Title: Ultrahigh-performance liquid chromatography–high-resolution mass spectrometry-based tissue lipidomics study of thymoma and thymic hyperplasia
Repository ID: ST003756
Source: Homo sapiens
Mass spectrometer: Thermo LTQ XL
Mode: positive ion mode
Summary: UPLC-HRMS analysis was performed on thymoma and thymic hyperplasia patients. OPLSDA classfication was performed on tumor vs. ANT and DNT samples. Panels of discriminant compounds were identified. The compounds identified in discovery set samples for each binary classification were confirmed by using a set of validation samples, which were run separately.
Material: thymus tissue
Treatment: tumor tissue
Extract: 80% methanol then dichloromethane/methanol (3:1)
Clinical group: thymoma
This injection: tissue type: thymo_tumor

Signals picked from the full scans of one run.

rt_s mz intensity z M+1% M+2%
233 812.543 4.2e4 1 37 13
233 838.558 1.2e4 1 48 -
234 367.336 8.8e4 1 14 -
236 476.409 6.4e4 1 15 -
237 431.352 1.1e5 1 15 -
238 304.300 3.3e4 - - -
239 457.436 2.0e4 - - -
240 788.545 1.2e5 1 32 5
241 436.342 2.8e4 1 25 -
242 828.552 2.0e4 1 39 14
246 121.122 1.3e5 - - -
246 924.559 3.1e4 1 65 17
246 384.335 1.5e4 - - -
248 512.484 3.4e4 1 33 -
248 862.558 1.9e4 - - -
248 512.465 1.4e4 1 36 -
249 512.516 6.3e4 1 26 -
249 512.490 4.1e4 - - -
250 132.102 1.2e5 - - -
251 513.526 1.5e4 - - -
252 719.568 1.9e4 1 49 -
252 513.491 1.5e4 - - -
253 118.086 1.1e5 - - -
257 712.526 2.1e4 1 34 -
258 702.506 1.6e4 1 51 -
261 839.561 3.4e4 - - -
261 431.411 2.3e4 - - -
262 900.560 9.7e4 1 39 10
262 814.558 3.6e4 1 54 14
262 358.368 3.0e4 - - -
263 384.336 1.5e4 1 38 -
265 838.559 7.9e4 - - -
265 386.348 1.4e4 - - -
267 521.380 2.8e4 1 23 -
267 726.529 1.5e4 1 43 -
267 806.559 1.4e4 - - -
268 537.354 1.9e4 1 33 -
268 384.356 1.7e4 - - -
269 778.537 3.9e4 1 46 -
273 876.558 1.9e4 - - -
